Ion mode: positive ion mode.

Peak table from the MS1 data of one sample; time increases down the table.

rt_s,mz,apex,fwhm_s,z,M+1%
1023,435.371,1.0e2,33,-,-
1023,610.192,8.3e1,8,-,-
1023,741.627,7.0e1,5,-,-
1023,533.367,5.6e1,5,-,-
1023,402.306,5.3e1,8,-,-
1023,668.605,1.6e2,4,-,-
1023,495.462,1.6e2,19,-,-
1023,696.613,1.2e2,5,-,-
1023,497.481,1.1e2,9,-,-
1023,567.453,1.0e2,6,-,-
1023,645.611,9.7e1,4,-,-
1023,661.643,9.7e1,11,-,-
1023,514.520,7.5e1,3,-,-
1023,730.706,7.1e1,6,-,-
1023,704.547,6.3e1,6,-,-
1023,413.281,6.0e1,7,-,-
1023,838.691,5.6e1,4,-,-
1023,703.689,5.3e1,8,-,-
1023,667.689,5.2e1,9,-,-
1024,559.491,1.5e2,30,-,-
1024,488.413,1.2e2,11,-,-
1024,692.697,1.1e2,10,-,-
1024,673.634,9.8e1,6,-,-
1024,460.386,9.7e1,13,-,-
1024,610.182,7.8e1,17,3,151
1024,625.646,7.4e1,4,-,-
1024,458.374,6.9e1,11,-,-
1024,810.695,5.9e1,5,-,-
1024,744.733,4.6e1,13,-,-
1024,519.466,1.7e2,8,-,-
1024,543.457,1.7e2,29,-,-
1024,599.515,1.6e2,14,-,-
1024,491.431,1.5e2,8,-,-
1024,393.323,1.5e2,40,-,-
1024,663.652,1.3e2,6,-,-
1024,474.395,1.1e2,7,-,-
1024,403.309,9.6e1,26,-,-
1024,582.488,9.5e1,7,-,-
1024,639.658,8.1e1,7,-,-
1024,689.677,7.6e1,8,-,-
1024,724.652,7.5e1,4,-,-
1024,367.316,7.0e1,19,-,-
1024,705.696,5.9e1,7,-,-
1024,693.713,5.6e1,6,-,-
1024,352.312,5.3e1,10,-,-
1025,595.599,1.7e2,9,-,-
1025,633.594,1.5e2,8,-,-
1025,672.640,1.5e2,9,-,-
1025,489.413,1.4e2,6,-,-
1025,439.398,1.4e2,27,-,-
1025,569.479,1.4e2,3,-,-
1025,704.683,1.1e2,8,-,-
1025,425.383,1.1e2,17,-,-
1025,583.602,1.1e2,7,-,-
1025,598.627,7.9e1,5,-,-
1025,644.492,7.8e1,6,-,-
1025,434.381,7.6e1,5,-,-
1025,369.325,7.5e1,6,-,-
1025,412.389,7.3e1,26,-,-
1025,743.632,6.9e1,7,-,-
1025,368.317,6.5e1,6,-,-
1025,834.657,5.9e1,5,-,-
1025,772.619,5.8e1,5,-,-
1025,355.300,5.0e1,4,-,-
1025,491.426,1.7e2,11,-,-
1025,626.561,1.7e2,5,-,-
1025,647.615,1.5e2,6,-,-
1025,652.664,1.4e2,9,-,-
1025,459.364,1.4e2,26,-,-
1025,515.430,1.3e2,17,-,-
1025,436.391,1.3e2,22,-,-
1025,447.368,1.3e2,49,-,-
1025,702.685,9.0e1,20,-,-
1025,273.176,8.9e1,15,-,-
1025,727.629,8.4e1,4,-,-
1025,433.357,8.0e1,21,-,-
1025,457.362,7.6e1,6,-,-
1025,679.691,6.7e1,7,-,-
1025,382.336,6.0e1,5,-,-
1025,414.402,4.3e1,5,-,-
1026,654.593,1.7e2,13,-,-
1026,701.607,1.5e2,8,-,-
1026,512.412,1.3e2,5,-,-
1026,357.269,1.2e2,4,-,-
1026,706.698,1.0e2,5,-,-
1026,744.591,9.2e1,5,-,-
1026,434.377,8.8e1,9,-,-
1026,484.491,8.8e1,14,-,-
1026,718.706,8.6e1,3,-,-
1026,733.569,7.0e1,6,-,-
1026,556.591,5.8e1,4,-,-
1026,621.612,1.7e2,21,-,-
1026,545.478,1.7e2,35,-,-
1026,450.405,1.7e2,64,-,-
1026,623.625,1.3e2,4,-,-
1026,746.578,1.1e2,12,-,-
1026,422.372,1.0e2,6,-,-
1026,541.552,8.4e1,15,-,-
1027,638.655,1.6e2,13,-,-
1027,479.426,1.6e2,5,-,-
1027,381.325,1.3e2,22,-,-
1027,597.610,1.1e2,8,-,-
1027,740.653,1.1e2,4,-,-
1027,423.358,1.1e2,6,-,-
1027,666.689,1.0e2,6,-,-
1027,470.465,9.9e1,12,-,-
1027,411.361,9.2e1,7,-,-
1027,581.475,8.9e1,4,-,-
1027,783.650,5.7e1,4,-,-
1027,461.383,1.6e2,56,-,-
1027,699.596,1.6e2,5,-,-
1027,627.545,1.5e2,7,-,-
1027,437.383,1.3e2,11,-,-
1027,406.341,7.8e1,4,-,-
1027,398.372,5.4e1,4,-,-
1027,349.297,4.5e1,9,-,-
1028,619.588,1.7e2,6,-,-
1028,658.520,1.7e2,10,-,-
1028,477.414,1.6e2,47,-,-
1028,587.522,1.5e2,8,-,-
1028,569.471,1.3e2,24,-,-
1028,655.566,1.1e2,3,-,-
1028,583.593,1.1e2,13,-,-
1028,471.374,9.3e1,12,-,-
1028,383.338,9.1e1,16,-,-
1028,738.641,8.8e1,3,-,-
1028,716.697,8.3e1,5,-,-
1028,513.526,8.2e1,16,-,-
1028,500.521,5.8e1,4,-,-
1028,382.341,5.7e1,3,-,-
1028,598.527,1.6e2,13,-,-
1028,479.433,1.6e2,21,-,-
1028,459.356,1.5e2,15,-,-
1028,663.638,1.4e2,5,-,-
1028,696.632,1.3e2,4,-,-
1028,611.526,9.7e1,6,-,-
1028,570.598,8.8e1,6,-,-
1028,694.723,7.6e1,4,-,-
1028,729.579,6.0e1,4,-,-
1028,511.395,6.0e1,5,-,-
1029,525.511,1.7e2,14,-,-
1029,511.498,1.5e2,20,-,-
1029,448.387,1.1e2,38,-,-
1029,677.664,1.0e2,5,-,-
1029,625.534,1.0e2,9,-,-
1029,533.370,7.2e1,3,-,-
1029,660.510,6.8e1,5,-,-
1029,761.576,6.4e1,5,-,-
1029,442.428,6.3e1,8,-,-
1029,707.707,5.8e1,5,-,-
1029,528.546,5.8e1,12,-,-
1029,449.386,1.4e2,30,-,-
1029,405.326,1.2e2,13,-,-
1029,415.306,1.2e2,24,-,-
1029,704.698,1.1e2,18,-,-
1029,669.586,1.1e2,9,-,-
1029,711.616,9.9e1,12,-,-
1029,625.648,7.7e1,7,-,-
1029,744.575,7.4e1,4,-,-
1029,444.354,7.0e1,15,-,-
1029,770.653,6.4e1,4,-,-
1030,516.447,1.5e2,23,-,-
1030,688.565,1.2e2,5,-,-
1030,417.316,1.1e2,4,-,-
1030,789.611,6.8e1,7,-,-
1030,514.527,6.0e1,7,-,-
1030,736.542,5.3e1,3,-,-
1030,699.609,1.6e2,3,-,-
1030,609.610,1.5e2,5,-,-
1030,613.536,1.5e2,5,-,-
1030,568.482,1.4e2,4,-,-
1030,643.562,1.4e2,9,-,-
1030,513.419,1.3e2,21,-,-
1030,395.341,1.2e2,23,-,-
1030,486.403,1.0e2,11,-,-
1030,733.554,9.3e1,9,-,-
1030,740.647,9.2e1,4,-,-
1030,685.441,8.6e1,4,-,-
1030,472.388,7.3e1,10,-,-
1030,679.703,5.6e1,3,-,-
1030,384.352,5.4e1,4,-,-
1030,715.684,5.2e1,7,-,-
1031,539.528,1.7e2,12,-,-
1031,455.400,1.5e2,7,-,-
1031,680.494,1.3e2,5,-,-
1031,695.514,1.3e2,3,-,-
1031,706.705,1.2e2,5,-,-
1031,703.551,1.1e2,3,-,-
1031,497.488,1.1e2,6,-,-
1031,500.418,1.1e2,19,-,-
1031,651.663,9.6e1,5,-,-
1031,569.580,9.5e1,5,-,-
1031,745.599,9.2e1,4,-,-
1031,460.388,8.3e1,6,-,-
1031,313.241,5.8e1,13,-,-
1031,291.259,5.6e1,15,-,-
1031,473.379,1.5e2,51,-,-
1031,690.684,1.3e2,6,-,-
1031,689.553,1.1e2,5,-,-
1031,680.482,1.1e2,5,-,-
